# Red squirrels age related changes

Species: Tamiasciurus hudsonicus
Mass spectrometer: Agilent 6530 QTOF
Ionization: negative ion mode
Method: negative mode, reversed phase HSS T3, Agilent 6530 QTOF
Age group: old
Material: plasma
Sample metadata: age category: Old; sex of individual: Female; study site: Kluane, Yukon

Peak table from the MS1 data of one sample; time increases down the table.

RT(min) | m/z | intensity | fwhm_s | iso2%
13.46 | 190.935 | 1.9e3 | 7 | -
13.47 | 207.932 | 1.7e3 | 17 | -
13.51 | 223.099 | 2.3e3 | 6 | -
13.51 | 203.128 | 2.8e3 | 6 | -
13.51 | 132.868 | 1.8e3 | 589 | -
13.52 | 219.847 | 1.6e3 | 13 | -
13.53 | 174.956 | 7.3e3 | 779 | -
13.53 | 271.153 | 1.9e3 | 6 | -
13.56 | 411.238 | 8.3e3 | 5 | -
13.56 | 401.207 | 6.7e3 | 5 | 40
13.56 | 134.867 | 1.9e3 | 38 | -
13.56 | 343.211 | 1.7e3 | 9 | -
13.56 | 530.280 | 1.6e3 | 7 | -
13.58 | 273.171 | 4.7e3 | 8 | -
13.59 | 395.163 | 9.4e3 | 5 | 35
13.59 | 229.144 | 5.4e3 | 5 | -
13.59 | 405.192 | 5.3e3 | 6 | -
13.59 | 422.182 | 1.4e3 | 5 | -
13.60 | 319.074 | 2.2e3 | 5 | -
13.60 | 357.101 | 1.9e3 | 5 | -
13.61 | 329.101 | 7.4e3 | 5 | -
13.61 | 413.185 | 2.6e3 | 5 | -
13.62 | 387.202 | 4.0e3 | 5 | -
13.66 | 513.270 | 2.7e3 | 8 | -
13.67 | 169.087 | 8.2e3 | 5 | -
13.67 | 127.113 | 2.9e3 | 5 | -
13.67 | 171.102 | 2.8e3 | 5 | -
13.67 | 213.113 | 1.7e3 | 6 | -
13.69 | 199.133 | 3.8e3 | 5 | -
13.70 | 359.174 | 1.9e3 | 5 | -
13.71 | 311.899 | 2.0e3 | 7 | -
13.71 | 163.077 | 1.5e3 | 5 | -
13.72 | 217.048 | 3.0e3 | 4 | -
13.72 | 309.902 | 2.3e3 | 8 | -
13.72 | 512.269 | 1.9e3 | 7 | -
13.73 | 149.060 | 2.1e3 | 6 | -
13.75 | 185.118 | 7.8e3 | 5 | -
13.75 | 197.117 | 1.6e3 | 6 | -
13.77 | 236.078 | 2.2e3 | 15 | -
13.82 | 387.202 | 3.9e3 | 5 | -
